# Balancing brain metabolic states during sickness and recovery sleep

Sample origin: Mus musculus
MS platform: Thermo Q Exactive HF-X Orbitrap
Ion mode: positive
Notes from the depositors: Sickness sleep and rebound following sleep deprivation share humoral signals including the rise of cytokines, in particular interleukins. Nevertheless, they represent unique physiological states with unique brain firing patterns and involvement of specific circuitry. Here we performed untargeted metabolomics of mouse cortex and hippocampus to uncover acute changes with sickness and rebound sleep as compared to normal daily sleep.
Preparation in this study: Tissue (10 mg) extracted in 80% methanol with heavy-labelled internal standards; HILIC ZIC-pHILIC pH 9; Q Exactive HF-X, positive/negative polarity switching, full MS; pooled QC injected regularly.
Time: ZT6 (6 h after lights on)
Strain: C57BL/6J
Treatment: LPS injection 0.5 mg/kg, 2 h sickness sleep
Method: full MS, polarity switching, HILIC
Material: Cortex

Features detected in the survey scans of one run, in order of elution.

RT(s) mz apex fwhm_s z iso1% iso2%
179 165.077 1.5e6 8 - - -
179 80.049 1.5e6 6 - - -
179 108.056 1.4e6 9 - - -
179 193.108 1.4e6 6 - - -
179 97.040 1.3e6 4 - - -
179 215.104 1.2e6 6 - - -
179 128.071 9.0e5 8 - - -
179 164.082 8.2e5 4 - - -
179 174.113 8.0e5 3 - - -
179 160.097 7.9e5 9 - - -
179 110.060 7.9e5 7 - - -
179 227.102 7.8e5 4 - - -
179 158.081 6.3e5 4 - - -
179 96.044 6.3e5 6 - - -
179 170.092 6.1e5 6 - - -
179 233.114 5.3e5 6 - - -
179 141.077 4.9e5 12 - - -
179 213.113 4.5e5 19 - - -
179 244.131 4.4e5 10 - - -
179 209.103 4.0e5 33 - - -
179 199.098 3.8e5 6 - - -
180 194.085 5.4e6 6 - - -
180 177.087 4.6e6 4 - - -
180 159.076 3.3e6 4 - - -
180 116.071 1.4e6 7 - - -
180 132.065 1.2e6 12 - - -
180 136.062 9.1e5 8 - - -
180 245.150 9.1e5 7 - - -
180 490.221 6.0e5 3 - - -
181 380.255 1.5e6 7 - - -
181 434.195 1.3e6 6 - - -
181 260.185 1.3e6 6 1 19 -
181 191.048 9.2e5 9 - - -
181 109.032 4.7e5 4 - - -
181 212.120 3.5e5 4 - - -
182 250.093 1.8e6 7 - - -
182 264.268 6.4e5 6 - - -
182 212.089 4.6e5 21 - - -
182 383.315 3.5e5 64 - - -
183 85.076 3.6e6 4 - - -
183 152.128 1.6e6 166 - - -
183 212.089 4.7e5 8 - - -
183 113.060 2.9e5 48 - - -
184 196.118 9.0e5 7 - - -
184 90.055 3.3e5 28 - - -
184 220.111 2.8e5 22 - - -
185 194.084 4.8e6 9 - - -
185 122.081 1.7e6 19 - - -
185 423.182 6.9e5 29 - - -
187 240.071 5.2e5 15 - - -
187 212.070 3.6e5 10 - - -
188 191.085 4.1e5 122 - - -
189 135.101 2.9e6 33 - - -
189 86.060 1.2e6 93 - - -
189 105.074 4.1e5 64 - - -
190 202.108 1.5e6 28 1 10 -
191 212.101 4.8e5 39 - - -
191 242.100 4.2e5 24 - - -
192 184.097 7.2e5 24 - - -
192 126.022 3.4e5 18 - - -
193 246.114 2.7e5 22 - - -
194 168.032 4.3e5 16 - - -
199 122.081 1.5e6 4 - - -
199 337.149 1.1e6 10 1 15 -
199 212.099 8.8e5 6 - - -
199 219.086 3.9e5 12 - - -
200 355.159 9.6e5 10 1 17 -
200 212.121 3.1e5 12 - - -
200 315.158 2.8e5 55 - - -
200 372.186 2.3e5 10 - - -
201 246.170 7.3e5 15 1 12 -
201 171.076 6.6e5 40 - - -
201 212.070 3.7e5 8 - - -
201 902.816 2.6e5 91 - - -
202 194.084 4.8e6 20 - - -
203 122.081 1.4e6 42 - - -
203 150.112 4.4e5 19 - - -
203 117.055 2.8e5 12 - - -
205 113.034 1.7e6 11 - - -
205 212.089 3.9e5 30 - - -
206 112.087 9.8e5 4 - - -
206 110.071 6.1e5 4 - - -
206 85.076 5.1e5 4 - - -
206 97.076 4.7e5 4 - - -
206 99.044 3.4e5 15 - - -
206 137.082 3.2e5 4 - - -
208 172.206 8.1e5 15 1 14 -
212 326.378 2.8e5 15 - - -
214 85.076 1.5e6 4 - - -
214 103.087 3.3e5 7 - - -
215 144.065 6.9e5 24 - - -
217 239.139 4.1e6 16 - - -
219 162.076 9.6e5 19 - - -
219 245.149 5.4e5 19 - - -
220 180.032 4.3e5 11 - - -
221 112.087 7.6e5 7 - - -
221 97.076 5.1e5 7 - - -
221 126.103 4.6e5 7 - - -
221 111.092 3.3e5 9 - - -
224 136.062 4.5e6 7 - - -
224 85.076 2.3e6 7 - - -
224 98.071 1.9e6 7 - - -
224 99.055 1.3e6 5 - - -
224 110.071 7.9e5 7 - - -
224 103.087 5.3e5 8 - - -
227 232.154 5.4e6 8 - - -
227 132.065 5.9e5 14 - - -
227 268.111 2.3e5 6 - - -
228 141.066 1.5e6 7 - - -
229 212.090 4.3e5 17 - - -
232 239.139 4.1e6 64 - - -
233 114.055 5.0e5 19 - - -
233 212.121 3.1e5 19 - - -
233 241.058 2.5e5 12 - - -
233 159.076 2.4e5 19 - - -
235 137.065 1.9e6 6 - - -
236 194.084 4.8e6 28 - - -
236 135.101 2.8e6 32 - - -
236 213.095 3.6e5 83 - - -
236 328.256 2.8e5 72 - - -
237 85.076 5.0e6 5 - - -
237 141.066 4.7e6 16 1 5 -
237 67.025 2.7e6 9 - - -
237 83.060 2.6e6 5 - - -
237 98.071 2.2e6 5 - - -
237 110.071 1.6e6 6 - - -
237 112.087 1.2e6 5 - - -
237 139.050 1.2e6 15 1 7 -
237 122.071 8.7e5 5 - - -
237 97.076 7.3e5 5 - - -
237 95.060 6.0e5 17 - - -
237 101.034 5.4e5 5 - - -
237 140.082 4.8e5 8 - - -
237 136.087 4.4e5 6 - - -
237 128.118 3.7e5 8 - - -
237 128.082 3.6e5 5 - - -
237 163.098 3.4e5 7 - - -
237 149.082 3.4e5 7 - - -
237 115.050 3.2e5 10 - - -
237 126.066 2.8e5 14 - - -
237 176.092 2.7e5 7 - - -
237 167.093 2.4e5 8 - - -
237 179.093 2.4e5 7 - - -
238 67.275 4.4e5 7 - - -
238 67.276 3.4e5 7 - - -
239 268.141 1.8e6 8 - - -
239 268.092 1.3e6 12 - - -
239 212.089 4.6e5 44 - - -
239 371.081 3.1e5 24 - - -
241 104.070 5.4e6 4 - - -
241 268.095 3.7e6 11 1 9 -
241 268.096 3.6e6 19 1 9 -
241 136.049 6.6e5 4 - - -
241 136.058 6.5e5 6 - - -
241 212.069 4.1e5 18 - - -
242 390.088 1.2e6 25 - - -
242 372.077 1.2e6 26 - - -
242 268.077 7.0e5 13 - - -
242 446.119 3.7e5 44 - - -
242 304.248 3.6e5 83 - - -
242 572.488 3.2e5 112 - - -
242 298.346 2.8e5 25 - - -
242 215.094 2.6e5 70 - - -
243 268.066 2.7e6 7 1 12 -
243 268.090 1.4e6 11 - - -
243 270.110 1.1e6 18 - - -
243 119.035 1.1e6 7 - - -
243 268.119 7.8e5 13 - - -
243 136.074 7.6e5 6 - - -
243 171.149 4.6e5 71 - - -
243 268.037 3.4e5 13 - - -
244 272.096 7.2e5 13 - - -
244 136.065 6.7e5 11 - - -
244 67.275 6.2e5 6 - - -
244 290.086 3.9e5 11 - - -
244 111.080 3.5e5 127 - - -
245 124.097 2.2e6 78 - - -
245 115.095 7.0e5 417 - - -
245 212.101 4.8e5 20 - - -
245 212.119 4.2e5 9 - - -
245 155.107 3.4e5 87 - - -
245 97.065 2.7e5 47 - - -
246 67.025 5.8e6 16 - - -
246 67.025 4.7e6 18 - - -
246 137.059 1.8e6 18 - - -
246 294.100 1.5e6 18 1 11 -
246 543.186 4.3e5 13 - - -
246 468.065 2.8e5 17 - - -
246 113.096 2.8e5 53 - - -
247 194.084 4.6e6 53 - - -
247 119.035 9.4e5 10 - - -
247 67.276 6.1e5 11 - - -
247 461.180 5.8e5 18 1 19 -
247 151.112 3.7e5 47 - - -
247 293.104 3.4e5 20 - - -
248 104.070 5.0e6 6 - - -
248 268.069 3.2e6 10 1 11 -
248 136.049 9.4e5 8 - - -
248 136.065 5.4e5 11 - - -
248 389.091 3.7e5 25 - - -
